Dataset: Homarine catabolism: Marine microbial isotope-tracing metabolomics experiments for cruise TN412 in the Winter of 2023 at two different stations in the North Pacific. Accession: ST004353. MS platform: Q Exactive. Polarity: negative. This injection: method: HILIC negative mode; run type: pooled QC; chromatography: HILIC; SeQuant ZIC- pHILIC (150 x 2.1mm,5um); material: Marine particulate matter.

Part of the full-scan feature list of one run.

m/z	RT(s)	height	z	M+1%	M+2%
76.987	700	6.0e4	-	-	-
192.951	701	5.2e4	-	-	-
153.962	701	5.0e4	-	-	-
154.061	702	4.9e4	-	-	-
80.964	703	4.0e5	-	-	-
95.979	703	3.0e5	-	-	-
77.968	703	7.0e4	-	-	-
78.966	703	5.9e4	-	-	-
173.957	703	5.2e4	-	-	-
208.934	703	4.5e4	-	-	-
172.957	704	4.5e5	-	-	-
71.013	704	3.2e5	-	-	-
96.976	704	2.5e5	-	-	-
134.960	704	2.4e5	1	19	19
154.947	704	2.0e5	-	-	-
96.984	704	7.1e4	-	-	-
61.036	705	7.4e4	-	-	-
152.970	705	4.8e4	-	-	-
158.072	705	4.6e4	-	-	-
76.990	706	4.8e5	-	-	-
100.039	708	5.1e4	-	-	-
61.996	709	3.6e5	-	-	-
61.017	709	1.8e5	-	-	-
65.997	709	1.4e5	-	-	-
214.082	710	9.9e4	-	-	-
79.956	710	4.9e4	-	-	-
61.017	712	1.6e5	-	-	-
76.990	714	4.7e5	-	-	-
115.075	716	1.6e5	-	-	-
133.040	717	8.1e4	-	-	-
256.424	717	6.2e4	-	-	-
201.078	717	5.7e4	-	-	-
135.055	717	5.5e4	-	-	-
354.382	717	4.5e4	-	-	-
131.035	718	2.5e5	-	-	-
171.067	718	1.9e5	-	-	-
210.078	718	6.1e4	-	-	-
158.046	718	5.2e4	-	-	-
142.040	718	4.8e4	-	-	-
183.067	718	4.4e4	-	-	-
